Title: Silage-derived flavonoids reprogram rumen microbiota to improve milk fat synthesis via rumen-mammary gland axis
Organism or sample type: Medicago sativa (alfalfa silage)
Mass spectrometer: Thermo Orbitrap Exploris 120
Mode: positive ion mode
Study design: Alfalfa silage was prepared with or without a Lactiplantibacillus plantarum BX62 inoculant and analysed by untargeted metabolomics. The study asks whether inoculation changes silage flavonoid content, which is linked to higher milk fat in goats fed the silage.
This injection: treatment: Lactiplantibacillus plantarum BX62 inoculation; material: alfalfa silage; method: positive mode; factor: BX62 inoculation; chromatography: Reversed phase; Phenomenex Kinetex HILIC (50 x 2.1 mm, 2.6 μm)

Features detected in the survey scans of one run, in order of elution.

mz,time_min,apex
102.0912,0.12,6.8e6
81.5204,0.12,6.0e6
98.9752,0.13,4.3e6
79.0211,0.15,8.3e6
102.0912,0.19,6.7e6
102.0912,0.22,5.7e6
81.5205,0.22,5.1e6
98.9752,0.22,4.3e6
102.0912,0.24,6.8e6
81.5204,0.25,5.4e6
79.0211,0.25,9.4e6
98.9752,0.25,4.3e6
98.9752,0.30,7.5e6
101.0079,0.30,5.4e6
125.0248,0.30,6.1e6
173.0292,0.31,5.8e6
145.0344,0.31,3.4e6
274.9693,0.31,1.9e6
219.1074,0.32,6.0e6
159.0499,0.32,4.5e6
245.0502,0.32,3.7e6
319.1962,0.32,2.6e6
307.0119,0.32,2.3e6
179.0221,0.32,1.6e6
317.0170,0.32,1.4e6
297.9850,0.32,1.3e6
71.5293,0.33,4.6e6
219.0536,0.33,4.6e6
179.0761,0.33,3.3e6
160.0452,0.33,2.0e6
137.0293,0.33,1.9e6
215.0398,0.33,1.4e6
321.0333,0.33,1.4e6
175.0813,0.33,1.3e6
468.0230,0.33,9.5e6
469.0200,0.33,9.5e6
179.0398,0.33,7.3e6
116.9857,0.33,6.4e6
202.0558,0.33,6.3e6
343.1084,0.33,6.2e6
200.0228,0.33,4.7e6
425.0113,0.33,4.7e6
344.0217,0.33,4.7e6
426.0119,0.33,4.2e6
345.0178,0.33,4.1e6
427.0097,0.33,3.7e6
175.0448,0.33,3.1e6
89.5447,0.33,3.0e6
361.1189,0.33,2.9e6
277.0079,0.33,2.9e6
525.0113,0.33,2.5e6
244.1027,0.33,2.4e6
72.0090,0.33,2.2e6
247.0147,0.33,2.1e6
263.1335,0.33,2.1e6
367.0207,0.33,2.1e6
200.0591,0.33,2.1e6
158.0122,0.33,1.9e6
202.0921,0.33,1.9e6
569.0222,0.33,1.9e6
385.0309,0.33,1.8e6
273.0302,0.33,1.7e6
568.0245,0.33,1.7e6
526.0132,0.33,1.7e6
527.0115,0.33,1.7e6
227.0396,0.33,1.6e6
90.0280,0.33,1.6e6
156.0503,0.33,1.5e6
265.0248,0.33,1.5e6
115.0238,0.33,1.5e6
549.0122,0.33,1.5e6
307.0723,0.33,1.4e6
385.0675,0.33,1.4e6
219.0902,0.33,1.3e6
112.0679,0.33,1.3e6
90.5256,0.34,9.1e6
256.9643,0.34,8.8e6
83.0385,0.34,8.3e6
382.9983,0.34,6.6e6
340.9872,0.34,6.6e6
482.9993,0.34,6.3e6
72.0278,0.34,6.0e6
282.0132,0.34,5.7e6
102.5524,0.34,5.6e6
75.0321,0.34,4.7e6
282.9996,0.34,4.6e6
182.0660,0.34,3.8e6
398.9759,0.34,3.5e6
484.0008,0.34,3.5e6
91.0445,0.34,3.5e6
177.0067,0.34,3.1e6
103.5603,0.34,3.0e6
141.0394,0.34,3.0e6
177.0430,0.34,2.7e6
484.9975,0.34,2.6e6
274.9755,0.34,2.5e6
84.0373,0.34,2.4e6
567.0233,0.34,2.3e6
301.0606,0.34,2.2e6
95.0436,0.34,2.2e6
92.0253,0.34,2.1e6
91.0358,0.34,1.9e6
301.0082,0.34,1.8e6
91.0140,0.34,1.8e6
540.9878,0.34,1.7e6
198.0610,0.34,1.7e6
157.0343,0.34,1.7e6
305.0379,0.34,1.6e6
289.0611,0.34,1.5e6
283.0509,0.34,1.4e6
71.5296,0.34,5.3e6
215.0874,0.34,4.2e6
329.1042,0.34,3.0e6
133.0295,0.34,2.8e6
338.9641,0.34,2.7e6
70.5142,0.34,2.6e6
315.0884,0.34,2.3e6
78.5288,0.34,1.5e6
134.0447,0.35,8.5e6
229.1031,0.35,6.8e6
322.9864,0.35,6.5e6
115.0864,0.35,3.7e6
351.0775,0.35,3.7e6
277.0403,0.35,2.3e6
245.0804,0.35,1.5e6
420.9640,0.35,1.2e6
263.0612,0.35,5.9e6
104.1068,0.35,4.1e6
253.9912,0.35,2.2e6
122.5368,0.35,1.7e6
249.0454,0.35,1.7e6
294.9294,0.35,1.4e6
172.0453,0.36,4.6e6
271.0067,0.36,3.2e6
158.0297,0.36,3.1e6
376.9293,0.36,2.6e6
249.0284,0.36,2.2e6
217.0489,0.36,1.5e6
307.0429,0.36,1.5e6
253.0072,0.36,1.4e6
114.8930,0.37,8.1e6
171.0529,0.37,6.3e6
209.9566,0.37,4.9e6
270.9619,0.37,3.8e6
344.9991,0.37,2.3e6
308.9630,0.37,2.0e6
394.9816,0.37,1.4e6
189.0158,0.37,1.3e6
185.0687,0.37,6.6e6
151.9510,0.37,5.3e6
247.9124,0.37,4.3e6
234.9172,0.37,2.7e6
306.9495,0.37,2.0e6
282.9053,0.37,1.9e6
324.9496,0.37,1.9e6
138.9383,0.37,1.8e6
167.9647,0.37,1.7e6
300.9047,0.37,1.7e6
332.8944,0.37,1.6e6
406.9399,0.37,1.5e6
242.9670,0.37,1.4e6
414.9814,0.37,1.3e6
321.8453,0.37,1.3e6
179.9823,0.38,7.2e6
223.0245,0.38,7.2e6
396.9816,0.38,3.1e6
378.9822,0.38,3.0e6
168.9487,0.38,2.9e6
197.9753,0.38,2.7e6
336.9603,0.38,2.6e6
273.1212,0.38,2.4e6
335.9762,0.38,2.3e6
383.9867,0.38,2.0e6
354.9601,0.38,1.8e6
286.9930,0.38,1.7e6
293.9543,0.38,1.7e6
353.9756,0.38,1.5e6
158.0213,0.38,1.4e6
191.0315,0.39,8.1e6
222.0197,0.39,5.7e6
241.9649,0.39,4.6e6
204.0091,0.39,3.9e6
279.0475,0.39,3.7e6
217.0678,0.39,3.4e6
365.9867,0.39,3.1e6
231.9884,0.39,3.1e6
399.0088,0.39,2.8e6
161.0209,0.39,2.5e6
309.0585,0.39,2.3e6
393.0333,0.39,1.7e6
212.0683,0.39,5.2e6
349.1090,0.39,2.5e6
138.5499,0.39,2.2e6
226.5840,0.39,2.2e6
129.5446,0.39,1.6e6
260.0527,0.39,1.4e6
109.0282,0.40,8.9e6
471.1558,0.40,6.7e6
365.0845,0.40,3.6e6
186.0609,0.40,3.6e6
